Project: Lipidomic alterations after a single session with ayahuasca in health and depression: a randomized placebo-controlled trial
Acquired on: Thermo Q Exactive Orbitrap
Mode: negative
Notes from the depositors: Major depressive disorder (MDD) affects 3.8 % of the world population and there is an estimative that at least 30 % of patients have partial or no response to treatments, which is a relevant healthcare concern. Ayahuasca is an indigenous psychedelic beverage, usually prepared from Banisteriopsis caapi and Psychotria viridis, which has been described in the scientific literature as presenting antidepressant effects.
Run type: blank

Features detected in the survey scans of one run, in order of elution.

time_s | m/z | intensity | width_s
453 | 543.2298 | 6.4e4 | 4
454 | 476.9846 | 9.5e4 | 10
454 | 230.0280 | 8.3e4 | 21
454 | 245.1029 | 8.0e4 | 29
454 | 221.9993 | 7.5e4 | 14
454 | 617.3221 | 7.4e4 | 8
454 | 371.1707 | 7.0e4 | 15
454 | 146.9712 | 1.3e5 | 10
454 | 142.9097 | 7.7e4 | 18
454 | 378.0586 | 7.2e4 | 5
454 | 313.2384 | 7.1e4 | 17
454 | 233.9786 | 6.9e4 | 4
454 | 359.2080 | 6.7e4 | 4
455 | 217.1080 | 1.0e5 | 50
455 | 215.1651 | 8.1e4 | 33
455 | 334.9929 | 6.8e4 | 7
455 | 378.9850 | 6.6e4 | 4
456 | 356.9769 | 9.1e4 | 21
456 | 125.0431 | 8.1e4 | 25
456 | 444.8643 | 6.6e4 | 7
457 | 197.9631 | 1.5e5 | 15
457 | 217.0890 | 1.2e5 | 17
457 | 286.9507 | 7.5e4 | 13
457 | 405.2740 | 6.6e4 | 7
458 | 146.9716 | 1.3e5 | 13
458 | 364.9280 | 1.0e5 | 18
458 | 345.1554 | 9.9e4 | 33
458 | 229.1443 | 8.0e4 | 11
458 | 293.9454 | 6.9e4 | 12
458 | 361.1867 | 6.6e4 | 12
459 | 465.2796 | 1.3e5 | 6
459 | 216.9161 | 9.7e4 | 21
459 | 257.1761 | 9.0e4 | 10
459 | 125.9002 | 7.7e4 | 18
459 | 171.0663 | 7.6e4 | 10
459 | 415.1974 | 6.7e4 | 9
460 | 141.0627 | 9.8e4 | 6
460 | 186.1135 | 8.7e4 | 30
461 | 172.1060 | 8.0e4 | 10
461 | 194.9399 | 6.6e4 | 5
461 | 139.0764 | 6.4e4 | 4
462 | 424.8562 | 7.4e4 | 12
463 | 140.9730 | 1.3e5 | 17
463 | 249.1497 | 8.5e4 | 13
463 | 251.1482 | 7.1e4 | 10
463 | 127.0764 | 1.1e5 | 41
463 | 169.0169 | 8.0e4 | 23
463 | 234.9284 | 7.4e4 | 27
463 | 412.8737 | 7.1e4 | 18
463 | 403.1965 | 6.8e4 | 7
464 | 140.9862 | 9.4e4 | 21
464 | 428.9148 | 6.8e4 | 5
465 | 433.9553 | 1.0e5 | 30
465 | 224.0231 | 8.5e4 | 11
465 | 147.0134 | 7.8e4 | 27
465 | 255.1238 | 6.5e4 | 17
466 | 385.9704 | 1.4e5 | 62
466 | 375.1659 | 1.3e5 | 16
466 | 213.0155 | 9.4e4 | 14
466 | 403.3066 | 7.5e4 | 4
466 | 396.1458 | 9.0e4 | 19
466 | 287.0446 | 7.4e4 | 12
467 | 355.9777 | 4.0e5 | 31
467 | 365.8885 | 1.3e5 | 18
467 | 469.8849 | 1.3e5 | 28
467 | 225.1132 | 7.8e4 | 24
467 | 142.0120 | 7.4e4 | 16
467 | 118.9182 | 7.0e4 | 9
468 | 231.0872 | 1.0e5 | 14
468 | 171.0663 | 7.8e4 | 4
468 | 405.2130 | 7.1e4 | 5
468 | 392.9061 | 2.4e5 | 155
469 | 641.3872 | 1.5e5 | 7
469 | 169.9359 | 7.4e4 | 7
469 | 429.2493 | 7.4e4 | 7
469 | 359.2079 | 7.4e4 | 16
469 | 167.0712 | 7.0e4 | 10
469 | 408.8691 | 6.4e4 | 12
470 | 430.8353 | 1.0e5 | 33
470 | 183.0330 | 9.1e4 | 7
470 | 182.9886 | 7.0e4 | 17
471 | 352.9488 | 1.0e5 | 54
471 | 442.8663 | 9.9e4 | 17
471 | 465.0401 | 9.9e4 | 13
471 | 411.3481 | 8.3e4 | 7
471 | 283.2279 | 8.1e4 | 11
471 | 123.0564 | 8.0e4 | 12
471 | 145.0869 | 7.8e4 | 11
471 | 316.9246 | 7.4e4 | 12
471 | 157.9941 | 6.5e4 | 13
471 | 410.1623 | 9.7e4 | 16
471 | 327.2541 | 8.9e4 | 16
471 | 286.9509 | 8.7e4 | 6
471 | 280.2362 | 8.3e4 | 18
471 | 437.0253 | 7.7e4 | 5
471 | 245.1029 | 6.6e4 | 12
471 | 117.0557 | 6.5e4 | 4
473 | 467.2861 | 1.9e5 | 23
473 | 153.0920 | 9.0e4 | 12
473 | 241.1807 | 8.9e4 | 26
473 | 494.8271 | 8.1e4 | 16
473 | 375.2025 | 7.9e4 | 7
474 | 319.0336 | 1.2e5 | 22
474 | 229.1443 | 8.2e4 | 7
474 | 475.2543 | 8.0e4 | 7
474 | 417.3396 | 6.5e4 | 7
474 | 155.1076 | 1.1e5 | 7
474 | 129.0193 | 1.1e5 | 24
474 | 149.0607 | 7.8e4 | 24
475 | 846.6140 | 9.6e4 | 11
475 | 315.1811 | 6.5e4 | 4
476 | 137.0274 | 3.9e5 | 44
476 | 229.1079 | 1.3e5 | 27
477 | 165.0408 | 9.9e4 | 10
477 | 259.1552 | 9.5e4 | 30
477 | 415.1975 | 9.0e4 | 10
477 | 301.1293 | 8.5e4 | 3
477 | 214.1894 | 6.8e4 | 5
477 | 419.2288 | 1.1e5 | 5
477 | 442.9794 | 9.4e4 | 5
477 | 131.0614 | 9.0e4 | 17
477 | 331.1763 | 8.9e4 | 30
477 | 156.9516 | 7.7e4 | 6
477 | 299.1862 | 7.0e4 | 19
478 | 157.0505 | 9.4e4 | 25
478 | 215.1650 | 7.9e4 | 10
479 | 597.2554 | 1.6e5 | 24
479 | 141.0614 | 1.3e5 | 50
479 | 372.8653 | 1.2e5 | 20
479 | 168.0302 | 8.3e4 | 13
480 | 149.0095 | 8.6e4 | 7
480 | 471.2622 | 8.5e4 | 18
480 | 479.2869 | 8.1e4 | 7
480 | 274.9622 | 7.9e4 | 7
480 | 323.2209 | 7.4e4 | 7
480 | 461.2398 | 6.8e4 | 13
480 | 155.0051 | 8.3e4 | 9
480 | 604.2518 | 8.0e4 | 4
481 | 762.5842 | 1.6e5 | 27
481 | 401.2182 | 1.2e5 | 21
481 | 396.9834 | 9.1e4 | 13
482 | 300.0807 | 1.7e5 | 26
482 | 357.1917 | 1.3e5 | 33
482 | 403.1967 | 1.0e5 | 21
482 | 125.0431 | 8.5e4 | 9
482 | 440.2501 | 7.4e4 | 5
483 | 625.2368 | 1.1e5 | 23
483 | 394.9812 | 7.5e4 | 4
483 | 567.2243 | 3.1e5 | 32
483 | 425.0537 | 1.2e5 | 7
483 | 186.1135 | 1.1e5 | 12
483 | 515.2817 | 9.9e4 | 12
483 | 459.2617 | 9.7e4 | 7
484 | 141.0122 | 2.3e5 | 35
484 | 842.5911 | 2.1e5 | 26
484 | 351.2206 | 1.8e5 | 42
484 | 257.1395 | 1.6e5 | 22
484 | 301.0775 | 1.3e5 | 24
484 | 359.2078 | 1.2e5 | 6
484 | 387.2028 | 1.2e5 | 22
484 | 271.2280 | 1.1e5 | 35
484 | 118.9181 | 1.1e5 | 10
484 | 314.9156 | 9.5e4 | 5
484 | 209.0043 | 8.7e4 | 7
484 | 393.1708 | 8.4e4 | 6
484 | 305.1605 | 8.4e4 | 5
484 | 157.0058 | 8.3e4 | 7
485 | 257.2395 | 1.5e5 | 13
485 | 588.3065 | 1.4e5 | 16
485 | 140.9722 | 1.3e5 | 19
485 | 343.1757 | 1.2e5 | 25
485 | 317.1967 | 1.2e5 | 7
485 | 259.1187 | 1.1e5 | 31
485 | 382.0118 | 8.7e4 | 7
486 | 685.6003 | 1.7e5 | 10
486 | 300.2625 | 1.4e5 | 40
486 | 329.1603 | 1.3e5 | 15
486 | 112.0015 | 1.2e5 | 16
486 | 173.0454 | 1.1e5 | 39
486 | 333.1552 | 1.1e5 | 18
486 | 301.1294 | 9.5e4 | 5
486 | 466.2652 | 9.3e4 | 7
486 | 561.3258 | 7.0e4 | 7
486 | 336.9098 | 1.6e5 | 37
486 | 147.9629 | 1.2e5 | 7
486 | 377.0034 | 1.2e5 | 17
486 | 116.0798 | 1.1e5 | 14
486 | 169.0170 | 1.0e5 | 6
486 | 354.0138 | 1.0e5 | 5
487 | 225.1132 | 1.0e5 | 10
487 | 663.3192 | 9.9e4 | 4
488 | 445.2661 | 2.0e5 | 12
488 | 113.0608 | 1.4e5 | 18
488 | 390.2953 | 9.7e4 | 22
488 | 187.1339 | 9.3e4 | 15
488 | 496.8893 | 8.7e4 | 9
488 | 408.2863 | 8.6e4 | 6
488 | 217.0134 | 2.2e5 | 8
488 | 202.0296 | 1.8e5 | 11
488 | 452.0732 | 1.8e5 | 16
488 | 331.1397 | 1.3e5 | 32
488 | 681.5777 | 1.1e5 | 14
488 | 141.0920 | 1.1e5 | 72
488 | 341.1958 | 1.0e5 | 6
489 | 157.0504 | 1.5e5 | 10
489 | 449.0990 | 1.4e5 | 13
489 | 203.0291 | 1.3e5 | 21
489 | 661.5498 | 1.0e5 | 19
489 | 779.5888 | 9.3e4 | 3
489 | 361.1867 | 9.2e4 | 17
489 | 442.9794 | 9.0e4 | 10
489 | 116.4550 | 7.1e4 | 5
490 | 331.1765 | 1.4e5 | 4
490 | 141.0243 | 1.2e5 | 163
490 | 816.5757 | 1.2e5 | 9
490 | 495.3174 | 1.2e5 | 11
490 | 270.2521 | 1.2e5 | 29
490 | 283.1914 | 1.1e5 | 10
490 | 174.9620 | 1.0e5 | 4
491 | 298.1564 | 1.6e5 | 15
491 | 140.9721 | 1.4e5 | 5
491 | 215.1289 | 1.4e5 | 21
491 | 125.0971 | 1.3e5 | 10
491 | 182.9886 | 1.1e5 | 5
491 | 209.0043 | 1.1e5 | 9
491 | 224.0232 | 9.8e4 | 10
491 | 415.1976 | 8.4e4 | 7
491 | 141.0112 | 3.3e5 | 55
491 | 446.2604 | 1.9e5 | 25
491 | 345.1554 | 1.6e5 | 20
491 | 259.1187 | 1.1e5 | 10
491 | 275.1498 | 8.3e4 | 4
492 | 624.2356 | 2.1e5 | 49
492 | 241.1444 | 1.4e5 | 12
492 | 327.2538 | 1.0e5 | 15
493 | 548.2577 | 3.4e5 | 46
493 | 465.5775 | 3.2e5 | 4
493 | 761.5809 | 3.1e5 | 24
493 | 492.2465 | 2.9e5 | 53
493 | 217.0136 | 2.6e5 | 7
493 | 199.0455 | 1.7e5 | 38
493 | 846.6161 | 1.5e5 | 17
493 | 688.3644 | 1.4e5 | 7
493 | 365.0318 | 1.3e5 | 8
493 | 139.0764 | 1.2e5 | 5
493 | 285.2071 | 1.0e5 | 34
493 | 405.2129 | 1.0e5 | 10
493 | 173.1181 | 1.0e5 | 9
494 | 137.0274 | 3.6e5 | 4
494 | 445.2425 | 1.2e5 | 26
494 | 314.8731 | 9.3e4 | 5
494 | 228.0454 | 2.0e5 | 9
494 | 199.0976 | 1.6e5 | 26
494 | 532.2866 | 1.6e5 | 12
495 | 445.2667 | 2.7e5 | 4
495 | 243.1601 | 1.7e5 | 9
495 | 159.9756 | 1.3e5 | 16
495 | 118.0410 | 1.2e5 | 5
496 | 137.0273 | 4.0e5 | 4
496 | 438.2776 | 1.6e5 | 30
496 | 418.9135 | 1.5e5 | 25
496 | 313.1295 | 1.1e5 | 11
497 | 273.1344 | 1.7e5 | 13
497 | 259.1554 | 1.0e5 | 11
497 | 285.1344 | 9.4e4 | 7
497 | 169.1233 | 8.0e4 | 7
497 | 845.6112 | 4.0e5 | 35
497 | 197.0820 | 9.8e4 | 5
497 | 117.0723 | 9.1e4 | 18
498 | 485.2132 | 1.8e5 | 21
498 | 731.4771 | 1.6e5 | 11
498 | 122.0328 | 1.5e5 | 7
498 | 186.1135 | 1.5e5 | 10
498 | 397.3315 | 1.5e5 | 11
498 | 691.3395 | 1.5e5 | 15
498 | 201.0767 | 1.5e5 | 12
498 | 375.8944 | 1.4e5 | 8
498 | 440.2504 | 1.2e5 | 7
498 | 375.2026 | 1.2e5 | 23
498 | 390.2956 | 1.2e5 | 9
498 | 116.0799 | 9.3e4 | 4
499 | 150.0017 | 2.7e5 | 41
499 | 257.2396 | 2.0e5 | 15
499 | 535.4712 | 1.5e5 | 6
499 | 333.1553 | 1.3e5 | 9
499 | 245.9967 | 1.2e5 | 5
499 | 694.2466 | 1.0e5 | 4
499 | 360.0163 | 1.0e5 | 13
499 | 359.2079 | 1.0e5 | 9
499 | 317.1603 | 2.0e5 | 26
499 | 345.2285 | 1.1e5 | 5
499 | 568.2257 | 1.0e5 | 12
500 | 465.0497 | 2.4e5 | 5
500 | 565.2674 | 2.0e5 | 8
500 | 431.2275 | 2.0e5 | 21
500 | 509.3587 | 2.0e5 | 15
500 | 717.4617 | 1.9e5 | 9
500 | 299.1864 | 1.5e5 | 11
500 | 437.0252 | 1.5e5 | 11
500 | 551.3433 | 1.4e5 | 15
500 | 327.2537 | 1.3e5 | 6
501 | 633.4941 | 1.8e5 | 12
501 | 449.0984 | 1.7e5 | 8
501 | 317.1967 | 1.5e5 | 18
501 | 123.9019 | 1.3e5 | 9
501 | 116.9285 | 1.3e5 | 35
502 | 358.9457 | 1.9e5 | 9
502 | 239.1287 | 1.7e5 | 44
502 | 301.1654 | 1.3e5 | 14
502 | 433.3161 | 1.2e5 | 4
502 | 165.0408 | 9.0e4 | 5
502 | 793.5675 | 1.6e5 | 7
502 | 183.0329 | 1.5e5 | 56
502 | 465.2344 | 1.3e5 | 5
502 | 264.9458 | 1.3e5 | 6
503 | 407.2651 | 3.1e5 | 28
503 | 248.0798 | 1.6e5 | 22
503 | 141.0615 | 1.5e5 | 34
503 | 217.0877 | 1.3e5 | 48
503 | 224.0231 | 1.3e5 | 10
504 | 267.2330 | 2.5e5 | 11
504 | 377.0035 | 1.4e5 | 9
504 | 173.0454 | 1.3e5 | 5
505 | 331.1396 | 1.8e5 | 15
505 | 665.3168 | 1.8e5 | 4
505 | 586.3339 | 1.7e5 | 9
505 | 543.3210 | 1.6e5 | 22
505 | 542.3000 | 3.1e5 | 22
505 | 202.0293 | 2.5e5 | 17
505 | 243.1237 | 1.8e5 | 31
505 | 846.6182 | 1.7e5 | 12
505 | 331.1762 | 1.5e5 | 8
505 | 765.2870 | 1.0e5 | 7
506 | 253.2173 | 2.9e5 | 25
506 | 487.2093 | 2.1e5 | 40
506 | 660.5535 | 2.0e5 | 26
506 | 390.9147 | 1.4e5 | 3
507 | 314.9803 | 2.2e5 | 7
507 | 563.2345 | 2.1e5 | 4
507 | 537.4871 | 2.0e5 | 25
507 | 357.1917 | 1.7e5 | 31
507 | 217.1080 | 1.0e5 | 4
507 | 391.3156 | 4.1e5 | 25
507 | 465.5811 | 4.0e5 | 10
507 | 381.3375 | 2.9e5 | 26
507 | 273.1344 | 2.6e5 | 28
507 | 647.5113 | 2.5e5 | 15
507 | 411.3481 | 2.1e5 | 33
507 | 532.2865 | 1.8e5 | 13
507 | 203.9826 | 1.6e5 | 13
507 | 376.2960 | 1.5e5 | 8
507 | 378.0591 | 1.4e5 | 11
507 | 283.1915 | 1.4e5 | 9
507 | 375.1663 | 1.3e5 | 7
507 | 116.4532 | 1.2e5 | 29
508 | 285.2707 | 2.3e5 | 58
508 | 140.9721 | 1.6e5 | 26
508 | 117.0722 | 9.3e4 | 5
509 | 373.1864 | 2.1e5 | 25
509 | 778.5872 | 2.0e5 | 24
509 | 840.5760 | 1.9e5 | 15
509 | 359.1709 | 1.8e5 | 33
510 | 592.3210 | 1.8e5 | 23
510 | 394.9811 | 1.3e5 | 8
510 | 625.2866 | 2.5e5 | 28
510 | 187.0975 | 2.3e5 | 32
510 | 408.2865 | 1.7e5 | 17
510 | 407.1862 | 1.5e5 | 4
510 | 202.9969 | 1.4e5 | 6
510 | 516.9348 | 1.3e5 | 5
510 | 227.1289 | 1.3e5 | 5
510 | 271.2282 | 1.3e5 | 4
510 | 257.1030 | 1.3e5 | 9
510 | 125.0971 | 1.2e5 | 15
510 | 256.9461 | 1.2e5 | 7
511 | 567.2240 | 2.3e5 | 5
511 | 441.0177 | 2.1e5 | 19
511 | 329.1604 | 1.7e5 | 23
511 | 162.0195 | 1.5e5 | 24
511 | 301.1656 | 1.4e5 | 9
511 | 393.1709 | 1.3e5 | 7
511 | 197.3093 | 9.0e4 | 7
512 | 466.2650 | 2.3e5 | 4
512 | 466.5785 | 1.9e5 | 23
512 | 482.2976 | 1.8e5 | 6
512 | 449.0990 | 1.4e5 | 7
512 | 392.9047 | 1.2e5 | 8
512 | 599.2140 | 1.0e5 | 6
513 | 137.0274 | 3.7e5 | 11
513 | 360.9767 | 2.4e5 | 19
513 | 336.9642 | 2.3e5 | 51
513 | 299.1496 | 2.3e5 | 33
513 | 717.4620 | 1.9e5 | 11
513 | 211.1339 | 1.9e5 | 54
513 | 364.9852 | 1.9e5 | 8
513 | 100.9335 | 1.7e5 | 41
513 | 842.5891 | 1.6e5 | 11
513 | 371.1701 | 1.4e5 | 12
513 | 229.1081 | 1.4e5 | 17
513 | 168.0196 | 1.4e5 | 5
